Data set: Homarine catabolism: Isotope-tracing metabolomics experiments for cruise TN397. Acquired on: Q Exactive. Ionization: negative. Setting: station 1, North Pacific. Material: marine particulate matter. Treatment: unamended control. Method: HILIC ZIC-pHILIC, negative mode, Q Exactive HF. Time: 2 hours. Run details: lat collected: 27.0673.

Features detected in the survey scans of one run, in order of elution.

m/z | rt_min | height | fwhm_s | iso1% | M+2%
117.0197 | 18.62 | 1.7e5 | 5 | - | -
100.0030 | 18.62 | 1.1e5 | 41 | - | -
116.0344 | 18.62 | 9.5e4 | 35 | - | -
69.0164 | 18.62 | 8.2e4 | 13 | - | -
61.0369 | 18.62 | 7.1e4 | 8 | - | -
108.0445 | 18.62 | 7.0e4 | 61 | - | -
217.0729 | 18.62 | 6.5e4 | 20 | - | -
246.1001 | 18.62 | 4.3e4 | 10 | - | -
147.0668 | 18.64 | 3.9e5 | 85 | - | -
116.0244 | 18.64 | 3.4e5 | 29 | - | -
149.0461 | 18.64 | 3.3e5 | 54 | - | -
89.0134 | 18.64 | 3.1e5 | 85 | - | -
177.0777 | 18.64 | 2.6e5 | 90 | - | -
160.0510 | 18.64 | 2.5e5 | 58 | - | -
187.0621 | 18.64 | 2.3e5 | 56 | - | -
191.0570 | 18.64 | 1.4e5 | 6 | - | -
151.0618 | 18.64 | 1.1e5 | 49 | - | -
180.0774 | 18.64 | 8.7e4 | 14 | - | -
153.0298 | 18.64 | 8.2e4 | 25 | - | -
96.0445 | 18.64 | 8.0e4 | 30 | - | -
229.0845 | 18.64 | 6.9e4 | 43 | - | -
112.0143 | 18.64 | 6.8e4 | 54 | - | -
232.0840 | 18.64 | 6.3e4 | 16 | - | -
103.0291 | 18.64 | 5.9e4 | 21 | - | -
132.0388 | 18.64 | 5.6e4 | 31 | - | -
150.9587 | 18.64 | 5.4e4 | 37 | - | -
114.0551 | 18.64 | 5.2e4 | 8 | - | -
106.0160 | 18.64 | 4.2e4 | 13 | - | -
162.0666 | 18.65 | 4.0e5 | 57 | 11 | -
137.0348 | 18.65 | 3.1e5 | 85 | - | -
94.0288 | 18.65 | 2.4e5 | 54 | - | -
114.0187 | 18.65 | 2.0e5 | 46 | - | -
164.0459 | 18.65 | 1.9e5 | 38 | - | -
201.0780 | 18.65 | 1.7e5 | 28 | - | -
96.0318 | 18.65 | 5.4e4 | 9 | - | -
240.0892 | 18.65 | 4.2e4 | 9 | - | -
175.0620 | 18.67 | 4.2e5 | 85 | - | -
138.0664 | 18.67 | 3.1e5 | 80 | - | -
202.0732 | 18.67 | 2.1e5 | 49 | - | -
140.0457 | 18.67 | 2.1e5 | 34 | - | -
